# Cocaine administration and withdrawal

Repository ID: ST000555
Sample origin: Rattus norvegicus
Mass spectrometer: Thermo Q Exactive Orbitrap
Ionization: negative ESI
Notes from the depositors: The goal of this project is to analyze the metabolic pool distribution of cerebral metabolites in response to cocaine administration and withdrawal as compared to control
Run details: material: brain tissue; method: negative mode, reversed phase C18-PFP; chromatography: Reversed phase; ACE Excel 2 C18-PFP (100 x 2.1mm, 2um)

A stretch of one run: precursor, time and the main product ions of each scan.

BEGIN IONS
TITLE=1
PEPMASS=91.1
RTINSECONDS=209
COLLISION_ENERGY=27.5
59.0 47
71.0 75
88.9 57
90.9 999
END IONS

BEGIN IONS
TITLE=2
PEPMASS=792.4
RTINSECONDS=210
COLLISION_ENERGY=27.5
699.5 40
747.6 380
748.4 248
773.8 67
774.7 190
780.1 999
781.0 110
END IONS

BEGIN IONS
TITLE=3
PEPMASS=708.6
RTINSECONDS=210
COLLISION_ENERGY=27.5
663.6 141
669.4 111
670.0 103
675.3 53
678.5 843
679.5 71
684.3 335
685.0 410
689.2 60
690.2 107
693.3 999
693.9 799
694.7 256
END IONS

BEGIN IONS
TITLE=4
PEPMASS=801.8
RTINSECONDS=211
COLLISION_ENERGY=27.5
756.4 67
757.5 65
783.8 201
784.7 52
792.4 999
793.2 923
END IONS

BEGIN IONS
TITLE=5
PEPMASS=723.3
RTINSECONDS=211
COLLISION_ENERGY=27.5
689.2 51
696.8 70
703.3 120
707.9 999
712.3 68
END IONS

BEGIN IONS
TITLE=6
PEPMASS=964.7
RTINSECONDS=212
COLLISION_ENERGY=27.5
717.1 99
938.2 127
944.0 999
949.3 72
950.0 500
952.4 79
953.1 105
END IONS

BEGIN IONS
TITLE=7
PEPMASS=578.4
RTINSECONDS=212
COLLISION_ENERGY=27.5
477.8 92
483.5 102
484.1 63
562.5 140
566.1 999
567.5 46
569.4 136
END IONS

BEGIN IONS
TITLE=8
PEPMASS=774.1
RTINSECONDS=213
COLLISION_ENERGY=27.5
754.3 177
758.6 999
763.0 75
END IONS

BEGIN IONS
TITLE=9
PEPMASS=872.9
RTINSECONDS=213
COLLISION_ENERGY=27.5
822.7 44
828.4 578
829.1 209
854.5 141
855.3 300
856.1 43
860.9 999
END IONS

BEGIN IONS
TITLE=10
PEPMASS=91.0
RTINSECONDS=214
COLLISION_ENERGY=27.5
59.0 48
71.0 55
88.9 29
90.9 999
END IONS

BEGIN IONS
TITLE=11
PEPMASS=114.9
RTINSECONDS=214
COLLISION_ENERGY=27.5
71.0 36
96.9 13
115.0 999
END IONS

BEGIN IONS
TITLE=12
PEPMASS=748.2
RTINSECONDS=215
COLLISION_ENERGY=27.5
506.9 41
516.7 85
689.0 135
692.7 74
699.1 104
703.5 774
704.3 120
708.6 61
709.8 150
711.0 82
714.4 999
715.3 124
727.9 125
732.6 752
735.8 54
736.8 338
737.4 45
END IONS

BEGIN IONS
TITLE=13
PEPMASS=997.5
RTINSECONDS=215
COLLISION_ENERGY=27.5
953.1 43
971.3 47
977.0 999
977.9 118
982.4 196
983.2 311
985.4 49
END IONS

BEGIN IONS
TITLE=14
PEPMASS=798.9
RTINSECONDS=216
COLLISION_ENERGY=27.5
754.3 542
760.7 85
765.3 999
775.6 107
783.2 217
784.0 41
787.8 153
END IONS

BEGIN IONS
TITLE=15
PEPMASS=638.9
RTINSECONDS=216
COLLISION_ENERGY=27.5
472.4 81
506.7 78
511.1 46
516.7 270
517.4 55
595.0 68
598.1 61
600.1 80
603.3 999
604.6 52
608.8 106
612.1 324
612.8 211
622.6 46
626.4 774
627.2 99
629.0 50
630.0 535
END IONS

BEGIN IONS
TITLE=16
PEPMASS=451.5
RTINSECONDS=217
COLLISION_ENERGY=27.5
225.1 999
226.2 108
367.3 150
433.3 470
434.4 141
END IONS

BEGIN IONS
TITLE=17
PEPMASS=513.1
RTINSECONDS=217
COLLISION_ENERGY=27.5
424.3 44
451.4 999
468.6 64
494.4 95
495.3 78
END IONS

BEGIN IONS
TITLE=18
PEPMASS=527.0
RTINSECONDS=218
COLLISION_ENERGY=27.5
198.1 51
222.8 62
229.9 64
242.4 53
259.2 55
279.1 50
280.1 46
313.1 43
353.3 48
358.9 55
365.3 111
373.2 57
376.0 68
379.1 158
412.3 156
414.7 171
428.4 153
440.1 81
446.6 60
450.2 54
451.3 999
482.1 406
483.4 59
491.5 42
494.0 178
495.5 54
497.1 45
498.2 57
508.1 165
509.4 515
510.4 65
END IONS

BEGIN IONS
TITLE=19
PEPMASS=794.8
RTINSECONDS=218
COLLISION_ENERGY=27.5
742.4 51
776.7 133
785.7 999
786.7 116
END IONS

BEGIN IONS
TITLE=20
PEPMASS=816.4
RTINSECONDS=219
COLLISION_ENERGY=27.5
363.2 53
364.2 54
456.6 196
491.1 56
491.9 211
587.9 54
598.9 54
619.3 81
620.5 60
642.7 109
724.7 73
736.6 99
737.6 67
740.0 67
745.4 74
753.2 236
757.3 174
757.9 92
761.3 103
771.6 99
773.9 71
774.5 112
780.6 127
786.0 145
793.4 78
794.3 58
795.9 482
796.5 403
797.6 65
800.8 999
801.7 183
802.7 158
805.3 334
806.8 215
807.6 326
808.2 180
END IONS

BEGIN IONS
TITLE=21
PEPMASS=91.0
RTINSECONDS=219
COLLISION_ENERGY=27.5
59.0 53
71.0 78
89.0 41
91.0 999
END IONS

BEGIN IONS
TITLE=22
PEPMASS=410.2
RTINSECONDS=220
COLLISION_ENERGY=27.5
128.0 314
219.2 94
263.1 658
264.3 81
281.2 625
282.2 83
329.2 57
331.3 59
366.4 43
367.3 49
392.2 999
393.2 218
END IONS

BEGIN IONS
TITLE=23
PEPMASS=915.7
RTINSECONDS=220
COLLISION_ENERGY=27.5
871.3 66
897.4 64
898.1 180
899.1 44
906.6 999
907.2 909
END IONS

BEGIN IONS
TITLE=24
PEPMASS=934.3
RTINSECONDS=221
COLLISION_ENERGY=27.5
539.2 85
591.4 52
637.3 120
675.5 44
681.5 183
682.2 195
701.2 75
709.0 85
710.1 999
711.0 138
758.7 52
767.7 96
833.8 119
903.4 54
915.9 49
916.8 87
917.8 40
924.7 202
END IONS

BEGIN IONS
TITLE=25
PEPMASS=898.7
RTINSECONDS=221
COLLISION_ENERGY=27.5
785.8 68
839.7 80
854.4 97
855.0 114
861.8 494
862.6 72
867.5 67
876.7 999
877.5 162
END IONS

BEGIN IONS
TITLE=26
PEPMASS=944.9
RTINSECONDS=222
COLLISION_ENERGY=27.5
445.4 56
542.2 54
591.5 43
611.7 57
612.5 51
613.4 78
618.0 41
656.9 46
659.5 98
678.6 86
685.6 86
692.6 430
693.5 87
720.9 999
721.6 876
722.4 46
769.7 88
778.6 356
804.1 50
832.0 245
833.1 63
834.3 69
844.6 171
880.5 49
882.6 45
914.6 44
922.6 59
925.4 43
926.0 66
927.7 100
934.7 45
935.8 103
END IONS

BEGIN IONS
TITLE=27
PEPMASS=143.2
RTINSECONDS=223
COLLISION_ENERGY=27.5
99.0 12
125.1 9
143.0 999
END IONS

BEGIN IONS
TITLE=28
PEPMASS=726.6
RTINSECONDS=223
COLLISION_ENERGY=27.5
674.1 45
696.2 178
700.2 54
706.7 125
708.5 68
711.2 999
712.0 94
713.4 61
END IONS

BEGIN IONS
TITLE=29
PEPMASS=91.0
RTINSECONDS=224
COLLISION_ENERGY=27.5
59.0 29
71.0 105
89.0 29
90.9 999
END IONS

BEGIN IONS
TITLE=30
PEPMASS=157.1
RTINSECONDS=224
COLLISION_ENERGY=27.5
113.1 51
138.2 9
139.0 37
157.0 999
END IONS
